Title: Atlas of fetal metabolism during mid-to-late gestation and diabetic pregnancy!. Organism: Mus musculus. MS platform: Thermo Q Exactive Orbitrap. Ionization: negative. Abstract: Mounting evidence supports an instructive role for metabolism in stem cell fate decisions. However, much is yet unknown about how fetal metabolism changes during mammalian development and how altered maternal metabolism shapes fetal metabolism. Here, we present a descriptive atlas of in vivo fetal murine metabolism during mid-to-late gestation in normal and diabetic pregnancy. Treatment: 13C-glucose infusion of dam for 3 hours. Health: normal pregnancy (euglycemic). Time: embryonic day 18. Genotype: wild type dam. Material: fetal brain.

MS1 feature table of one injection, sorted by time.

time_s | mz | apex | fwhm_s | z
253 | 456.163 | 1.7e4 | 17 | -
253 | 209.029 | 1.3e4 | 26 | -
256 | 223.038 | 1.2e5 | 30 | -
256 | 172.956 | 1.0e5 | 58 | -
256 | 94.048 | 7.7e4 | 30 | -
256 | 184.966 | 5.2e4 | 166 | -
256 | 258.920 | 2.6e4 | 173 | -
256 | 192.065 | 2.4e4 | 30 | -
256 | 415.181 | 2.1e4 | 23 | -
256 | 239.038 | 2.1e4 | 30 | -
256 | 149.054 | 2.0e4 | 20 | -
256 | 154.945 | 1.9e4 | 23 | -
260 | 92.036 | 9.8e4 | 30 | -
260 | 157.011 | 6.5e4 | 26 | -
260 | 279.037 | 4.9e4 | 33 | -
260 | 181.016 | 4.7e4 | 30 | -
260 | 99.007 | 4.2e4 | 36 | -
260 | 346.117 | 3.6e4 | 26 | -
260 | 110.034 | 3.6e4 | 52 | -
260 | 166.060 | 2.6e4 | 26 | -
260 | 324.073 | 2.2e4 | 30 | -
260 | 343.061 | 1.9e4 | 49 | -
260 | 209.089 | 1.8e4 | 46 | -
260 | 281.053 | 1.5e4 | 20 | -
263 | 396.069 | 9.8e4 | 16 | -
263 | 130.049 | 7.7e4 | 48 | -
263 | 89.034 | 7.1e4 | 17 | -
263 | 221.011 | 7.0e4 | 36 | -
263 | 106.942 | 6.6e4 | 115 | -
263 | 224.021 | 4.7e4 | 20 | -
263 | 398.085 | 4.0e4 | 16 | -
263 | 374.155 | 3.7e4 | 16 | -
263 | 361.148 | 2.5e4 | 109 | -
263 | 194.904 | 2.0e4 | 26 | -
263 | 197.004 | 2.0e4 | 17 | -
263 | 184.071 | 1.9e4 | 26 | -
263 | 235.038 | 1.9e4 | 20 | -
263 | 122.071 | 1.6e4 | 20 | -
263 | 155.044 | 1.4e4 | 30 | -
263 | 307.165 | 1.1e4 | 13 | -
266 | 169.016 | 1.8e5 | 23 | -
266 | 130.040 | 1.6e5 | 10 | -
266 | 207.076 | 1.2e5 | 26 | -
266 | 372.103 | 1.1e5 | 16 | 1
266 | 226.082 | 1.0e5 | 36 | -
266 | 103.918 | 5.7e4 | 102 | -
266 | 130.091 | 4.6e4 | 35 | -
266 | 231.097 | 4.2e4 | 36 | -
266 | 130.080 | 3.7e4 | 16 | -
266 | 174.075 | 3.4e4 | 58 | -
266 | 298.022 | 2.7e4 | 26 | -
266 | 130.090 | 2.5e4 | 42 | -
266 | 159.076 | 2.4e4 | 29 | -
266 | 265.118 | 2.3e4 | 26 | -
266 | 142.085 | 2.1e4 | 51 | -
266 | 166.064 | 2.0e4 | 284 | -
266 | 197.020 | 1.8e4 | 23 | -
266 | 94.991 | 1.8e4 | 29 | -
266 | 164.033 | 1.7e4 | 81 | -
266 | 193.079 | 1.5e4 | 13 | -
266 | 201.111 | 1.5e4 | 32 | -
270 | 220.091 | 1.6e5 | 29 | 1
270 | 324.164 | 4.0e4 | 23 | -
270 | 149.044 | 3.5e4 | 20 | -
270 | 301.999 | 3.4e4 | 26 | -
270 | 196.071 | 2.9e4 | 32 | -
270 | 374.119 | 2.9e4 | 20 | -
270 | 131.082 | 2.1e4 | 26 | -
270 | 256.092 | 2.1e4 | 57 | -
270 | 173.982 | 1.9e4 | 23 | -
270 | 236.076 | 1.6e4 | 20 | -
273 | 308.072 | 1.1e5 | 23 | -
273 | 411.125 | 7.8e4 | 32 | -
273 | 131.044 | 6.3e4 | 32 | -
273 | 130.101 | 4.8e4 | 42 | -
273 | 267.082 | 4.3e4 | 16 | -
273 | 280.077 | 3.1e4 | 13 | -
273 | 205.089 | 2.9e4 | 35 | -
273 | 339.121 | 2.9e4 | 26 | -
273 | 444.196 | 2.6e4 | 23 | -
273 | 142.994 | 2.5e4 | 45 | -
273 | 300.118 | 1.8e4 | 16 | -
273 | 236.058 | 1.7e4 | 20 | -
273 | 202.015 | 1.7e4 | 29 | -
273 | 264.072 | 1.7e4 | 16 | -
273 | 160.948 | 1.6e4 | 214 | -
276 | 160.096 | 1.7e5 | 32 | 1
276 | 236.003 | 1.1e5 | 29 | -
276 | 158.117 | 1.1e5 | 32 | 1
276 | 146.964 | 9.5e4 | 13 | -
276 | 270.100 | 7.3e4 | 29 | -
276 | 281.097 | 6.3e4 | 19 | -
276 | 348.089 | 5.1e4 | 32 | -
276 | 273.075 | 4.5e4 | 23 | -
276 | 150.015 | 3.9e4 | 32 | -
276 | 235.952 | 3.8e4 | 26 | -
276 | 213.011 | 2.6e4 | 16 | -
276 | 286.089 | 2.2e4 | 23 | -
276 | 166.045 | 2.0e4 | 29 | -
276 | 253.030 | 1.8e4 | 19 | -
276 | 77.013 | 1.4e4 | 87 | -
279 | 202.107 | 1.2e5 | 35 | 1
279 | 264.107 | 1.0e5 | 35 | 1
279 | 144.974 | 7.1e4 | 90 | -
279 | 176.055 | 6.3e4 | 32 | -
279 | 182.048 | 5.3e4 | 22 | -
279 | 130.069 | 4.5e4 | 29 | -
279 | 386.118 | 4.4e4 | 35 | -
279 | 130.081 | 4.1e4 | 25 | -
279 | 89.046 | 3.9e4 | 19 | -
279 | 130.125 | 3.3e4 | 29 | -
279 | 250.067 | 2.3e4 | 22 | -
279 | 132.047 | 2.2e4 | 32 | -
279 | 182.943 | 2.0e4 | 29 | -
279 | 128.017 | 2.0e4 | 19 | -
279 | 220.117 | 1.9e4 | 26 | -
279 | 130.095 | 1.9e4 | 12 | -
279 | 256.066 | 1.9e4 | 13 | -
279 | 272.107 | 1.8e4 | 19 | -
279 | 128.029 | 1.7e4 | 22 | -
279 | 130.106 | 1.6e4 | 19 | -
279 | 130.065 | 1.6e4 | 26 | -
279 | 130.075 | 1.6e4 | 16 | -
279 | 211.107 | 1.5e4 | 67 | -
279 | 350.096 | 1.5e4 | 16 | -
279 | 130.013 | 1.4e4 | 19 | -
283 | 280.084 | 1.1e5 | 32 | -
283 | 156.011 | 7.8e4 | 28 | -
283 | 148.049 | 6.4e4 | 22 | -
283 | 189.086 | 4.9e4 | 22 | -
283 | 184.096 | 2.7e4 | 32 | -
283 | 308.079 | 2.7e4 | 35 | -
283 | 185.091 | 2.6e4 | 45 | -
283 | 158.018 | 2.3e4 | 22 | -
283 | 139.049 | 2.2e4 | 81 | -
283 | 418.181 | 2.1e4 | 57 | -
283 | 310.095 | 1.8e4 | 12 | -
283 | 130.092 | 1.7e4 | 26 | -
283 | 185.055 | 1.4e4 | 96 | -
283 | 140.010 | 1.1e4 | 22 | -
283 | 130.077 | 1.1e4 | 12 | -
285 | 253.049 | 1.7e5 | 28 | -
285 | 342.121 | 8.3e4 | 16 | -
285 | 127.050 | 7.1e4 | 22 | -
285 | 198.053 | 5.4e4 | 25 | -
285 | 170.100 | 5.3e4 | 71 | -
285 | 157.015 | 3.4e4 | 22 | -
285 | 390.132 | 3.2e4 | 32 | -
285 | 388.134 | 2.7e4 | 28 | -
285 | 447.207 | 2.5e4 | 39 | -
285 | 302.050 | 1.9e4 | 26 | -
285 | 130.103 | 1.7e4 | 42 | -
285 | 296.072 | 1.5e4 | 16 | -
285 | 113.025 | 1.5e4 | 12 | -
285 | 200.102 | 1.4e4 | 12 | -
289 | 126.018 | 1.5e5 | 25 | -
289 | 322.007 | 6.1e4 | 22 | -
289 | 319.075 | 3.7e4 | 19 | -
289 | 392.111 | 3.7e4 | 13 | -
289 | 244.030 | 3.3e4 | 16 | -
289 | 148.062 | 2.6e4 | 16 | -
289 | 182.945 | 2.2e4 | 25 | -
289 | 146.049 | 2.1e4 | 16 | -
289 | 265.121 | 2.1e4 | 16 | -
289 | 215.102 | 2.0e4 | 32 | -
289 | 231.022 | 1.9e4 | 19 | -
289 | 317.077 | 1.8e4 | 25 | -
289 | 132.866 | 1.4e4 | 57 | -
289 | 114.956 | 1.4e4 | 25 | -
292 | 150.038 | 1.7e5 | 22 | -
292 | 188.035 | 6.6e4 | 22 | -
292 | 320.060 | 4.6e4 | 31 | -
292 | 283.132 | 4.3e4 | 28 | -
292 | 104.034 | 4.3e4 | 22 | -
292 | 337.086 | 4.0e4 | 22 | -
292 | 390.113 | 4.0e4 | 22 | -
292 | 100.039 | 3.9e4 | 25 | -
292 | 266.088 | 2.8e4 | 28 | -
292 | 148.036 | 2.8e4 | 13 | -
292 | 359.130 | 2.8e4 | 16 | -
292 | 325.112 | 2.7e4 | 31 | -
292 | 182.011 | 2.7e4 | 25 | -
292 | 232.024 | 2.7e4 | 19 | -
292 | 134.080 | 1.7e4 | 22 | -
292 | 95.023 | 1.5e4 | 19 | -
292 | 148.091 | 1.4e4 | 16 | -
292 | 155.106 | 1.2e4 | 44 | -
292 | 82.028 | 1.2e4 | 13 | -
295 | 74.023 | 1.2e5 | 25 | -
295 | 210.042 | 7.3e4 | 28 | -
295 | 146.050 | 3.7e4 | 13 | -
295 | 168.026 | 3.5e4 | 19 | -
295 | 293.097 | 3.4e4 | 19 | -
295 | 320.009 | 3.4e4 | 25 | -
295 | 357.132 | 2.9e4 | 25 | -
295 | 134.026 | 2.9e4 | 19 | -
295 | 139.013 | 2.9e4 | 31 | -
295 | 209.022 | 2.4e4 | 22 | -
295 | 234.097 | 2.0e4 | 16 | -
295 | 384.151 | 1.9e4 | 16 | -
295 | 147.041 | 1.9e4 | 16 | -
295 | 289.054 | 1.6e4 | 25 | -
295 | 478.158 | 1.6e4 | 16 | -
295 | 219.097 | 1.6e4 | 19 | -
295 | 287.123 | 1.6e4 | 16 | -
295 | 177.039 | 1.3e4 | 35 | -
295 | 70.028 | 1.3e4 | 16 | -
298 | 203.066 | 1.7e5 | 25 | 1
298 | 192.032 | 1.1e5 | 48 | -
298 | 216.097 | 3.9e4 | 22 | -
298 | 404.165 | 3.7e4 | 41 | -
298 | 126.903 | 3.0e4 | 22 | -
298 | 406.196 | 2.5e4 | 19 | -
298 | 143.044 | 1.6e4 | 22 | -
298 | 240.045 | 1.5e4 | 16 | -
298 | 287.063 | 1.1e4 | 16 | -
301 | 414.168 | 1.6e5 | 25 | 1
301 | 320.160 | 1.1e5 | 19 | 1
301 | 265.056 | 4.8e4 | 29 | -
301 | 241.037 | 3.3e4 | 22 | -
301 | 125.989 | 3.0e4 | 22 | -
301 | 125.005 | 2.9e4 | 25 | -
301 | 168.040 | 2.8e4 | 22 | -
301 | 359.074 | 2.5e4 | 25 | -
301 | 176.000 | 2.4e4 | 22 | -
301 | 350.107 | 2.0e4 | 19 | -
301 | 329.064 | 2.0e4 | 12 | -
301 | 174.015 | 2.0e4 | 22 | -
301 | 415.074 | 1.7e4 | 19 | -
301 | 112.997 | 1.6e4 | 239 | -
304 | 230.102 | 1.2e5 | 25 | 1
304 | 336.077 | 7.7e4 | 22 | 1
304 | 299.006 | 6.2e4 | 22 | -
304 | 182.936 | 5.9e4 | 48 | -
304 | 298.955 | 5.4e4 | 19 | -
304 | 315.037 | 4.3e4 | 16 | -
304 | 146.971 | 2.9e4 | 25 | -
304 | 351.062 | 2.9e4 | 12 | -
304 | 116.049 | 2.7e4 | 25 | -
304 | 392.125 | 2.4e4 | 35 | -
304 | 407.170 | 2.2e4 | 12 | -
304 | 141.065 | 1.9e4 | 25 | -
304 | 94.991 | 1.8e4 | 57 | -
304 | 185.020 | 1.8e4 | 12 | -
304 | 367.116 | 1.7e4 | 44 | -
304 | 340.128 | 1.7e4 | 12 | -
304 | 237.133 | 1.6e4 | 64 | -
308 | 137.034 | 1.6e5 | 22 | -
308 | 155.044 | 9.6e4 | 25 | -
308 | 315.001 | 9.4e4 | 22 | -
308 | 225.054 | 8.4e4 | 45 | -
308 | 389.083 | 8.3e4 | 16 | -
308 | 264.086 | 6.0e4 | 25 | -
308 | 259.129 | 5.0e4 | 35 | -
308 | 199.006 | 3.9e4 | 29 | -
308 | 140.985 | 3.7e4 | 86 | -
308 | 436.150 | 2.6e4 | 25 | -
308 | 346.079 | 2.5e4 | 19 | -
308 | 203.091 | 2.2e4 | 12 | -
308 | 124.952 | 2.1e4 | 16 | -
308 | 186.964 | 1.7e4 | 38 | -
308 | 122.023 | 1.5e4 | 104 | -
308 | 204.078 | 1.5e4 | 12 | -
308 | 236.172 | 1.5e4 | 140 | -
308 | 316.032 | 1.4e4 | 22 | -
311 | 91.029 | 1.2e5 | 19 | -
311 | 154.049 | 6.8e4 | 29 | -
311 | 122.974 | 6.4e4 | 83 | -
311 | 199.046 | 5.7e4 | 25 | -
311 | 425.107 | 5.6e4 | 19 | -
311 | 325.034 | 4.0e4 | 19 | -
311 | 347.016 | 3.6e4 | 19 | -
311 | 198.961 | 3.1e4 | 16 | -
311 | 199.028 | 3.0e4 | 25 | -
311 | 261.011 | 2.7e4 | 22 | -
311 | 457.154 | 2.5e4 | 29 | -
311 | 80.973 | 2.3e4 | 22 | -
311 | 411.029 | 2.1e4 | 22 | -
311 | 293.113 | 2.0e4 | 29 | -
311 | 380.987 | 1.9e4 | 22 | -
311 | 176.031 | 1.7e4 | 25 | -
311 | 199.024 | 1.6e4 | 19 | -
311 | 302.014 | 1.3e4 | 19 | -
314 | 399.080 | 1.7e5 | 19 | -
314 | 221.018 | 1.7e5 | 25 | -
314 | 410.123 | 1.4e5 | 29 | -
314 | 317.016 | 1.2e5 | 22 | -
314 | 373.001 | 9.0e4 | 26 | -
314 | 182.954 | 7.5e4 | 144 | -
314 | 421.062 | 6.4e4 | 22 | -
314 | 390.078 | 5.7e4 | 29 | -
314 | 303.010 | 5.2e4 | 26 | -
314 | 381.065 | 3.9e4 | 22 | -
314 | 265.008 | 3.7e4 | 25 | -
314 | 129.037 | 3.6e4 | 13 | -
314 | 373.052 | 3.6e4 | 32 | -
314 | 225.032 | 2.4e4 | 25 | -
314 | 348.095 | 2.0e4 | 13 | -
314 | 236.992 | 1.6e4 | 19 | -
314 | 169.121 | 1.2e4 | 22 | -
317 | 121.049 | 6.0e4 | 25 | -
317 | 420.126 | 3.9e4 | 26 | -
317 | 129.022 | 3.5e4 | 35 | -
317 | 157.024 | 3.3e4 | 26 | -
317 | 388.079 | 3.2e4 | 25 | -
317 | 129.012 | 2.9e4 | 32 | -
317 | 190.983 | 2.8e4 | 26 | -
317 | 422.141 | 2.6e4 | 22 | -
317 | 371.973 | 2.3e4 | 64 | -
317 | 199.112 | 2.3e4 | 19 | -
317 | 326.982 | 1.4e4 | 13 | -
317 | 321.062 | 1.3e4 | 13 | -
320 | 191.009 | 1.1e5 | 32 | -
320 | 372.969 | 1.1e5 | 57 | 1
320 | 213.000 | 6.5e4 | 39 | -
320 | 391.031 | 4.0e4 | 29 | -
320 | 129.002 | 3.8e4 | 39 | -
320 | 414.123 | 3.5e4 | 22 | -
320 | 413.044 | 3.3e4 | 19 | -
320 | 363.104 | 2.7e4 | 16 | -
320 | 184.951 | 2.5e4 | 130 | -
320 | 261.005 | 2.4e4 | 39 | -
320 | 217.014 | 2.1e4 | 48 | -
320 | 275.001 | 1.8e4 | 29 | -
320 | 158.020 | 1.8e4 | 13 | -
320 | 295.993 | 1.6e4 | 26 | -
320 | 392.165 | 1.4e4 | 26 | -
320 | 228.086 | 1.3e4 | 26 | -
324 | 222.097 | 9.6e4 | 32 | -
324 | 159.028 | 7.2e4 | 32 | -
324 | 402.105 | 6.0e4 | 32 | -
324 | 363.072 | 5.3e4 | 23 | -
324 | 385.049 | 2.6e4 | 29 | -
324 | 206.065 | 2.1e4 | 26 | -
324 | 223.027 | 1.7e4 | 32 | -
327 | 173.055 | 1.9e5 | 29 | 1
327 | 171.065 | 1.4e5 | 35 | 1
327 | 146.080 | 1.4e5 | 26 | -
327 | 343.051 | 8.2e4 | 26 | -
327 | 190.948 | 6.7e4 | 35 | -
327 | 129.013 | 4.2e4 | 32 | -
327 | 351.069 | 4.1e4 | 19 | -
327 | 129.023 | 4.0e4 | 42 | -
327 | 191.006 | 3.9e4 | 29 | -
327 | 128.978 | 3.7e4 | 54 | -
327 | 125.034 | 3.6e4 | 35 | -
327 | 433.192 | 3.6e4 | 29 | -
327 | 279.097 | 2.6e4 | 32 | -
327 | 81.044 | 2.2e4 | 19 | -
327 | 277.023 | 2.1e4 | 19 | -
327 | 305.080 | 2.0e4 | 22 | -
327 | 191.032 | 1.8e4 | 26 | -
327 | 374.147 | 1.8e4 | 19 | -
327 | 362.076 | 1.7e4 | 13 | -
327 | 236.058 | 1.7e4 | 19 | -
327 | 109.039 | 1.2e4 | 25 | -
330 | 443.105 | 1.1e5 | 19 | -
330 | 191.025 | 5.8e4 | 35 | -
330 | 412.107 | 5.0e4 | 45 | -
330 | 129.001 | 4.0e4 | 32 | -
330 | 185.041 | 3.6e4 | 32 | -
330 | 191.030 | 3.1e4 | 45 | -
330 | 191.086 | 3.0e4 | 22 | -
330 | 369.059 | 2.6e4 | 29 | -
330 | 171.040 | 2.0e4 | 76 | -
330 | 261.148 | 1.8e4 | 124 | -
330 | 252.993 | 1.7e4 | 29 | -
330 | 143.011 | 1.3e4 | 29 | -
330 | 432.104 | 1.3e4 | 22 | -
333 | 435.087 | 1.5e5 | 26 | 1
333 | 376.116 | 7.8e4 | 29 | 1
333 | 148.061 | 7.0e4 | 23 | -
333 | 175.071 | 4.3e4 | 29 | -
333 | 187.096 | 4.3e4 | 29 | -
333 | 250.071 | 3.5e4 | 22 | -
333 | 395.093 | 2.5e4 | 19 | -
333 | 345.021 | 2.3e4 | 26 | -
333 | 397.063 | 2.2e4 | 13 | -
333 | 166.060 | 2.1e4 | 29 | -
333 | 290.087 | 1.9e4 | 19 | -
333 | 305.035 | 1.8e4 | 16 | -
333 | 129.024 | 1.6e4 | 23 | -
333 | 158.044 | 1.5e4 | 45 | -
333 | 264.059 | 1.5e4 | 19 | -
333 | 152.021 | 1.4e4 | 16 | -
336 | 317.097 | 1.6e5 | 26 | 1
336 | 265.043 | 8.1e4 | 26 | -
336 | 171.076 | 5.0e4 | 48 | -
336 | 454.147 | 4.1e4 | 25 | -
336 | 191.045 | 4.1e4 | 54 | -
336 | 417.077 | 3.2e4 | 29 | -
336 | 487.129 | 2.7e4 | 19 | -
336 | 280.104 | 2.5e4 | 19 | -
336 | 116.084 | 2.5e4 | 23 | -
336 | 327.043 | 2.5e4 | 19 | -
336 | 433.120 | 2.2e4 | 19 | -
336 | 244.058 | 1.5e4 | 19 | -
336 | 129.999 | 1.2e4 | 22 | -
340 | 455.095 | 3.0e4 | 25 | -
340 | 433.072 | 2.7e4 | 29 | -
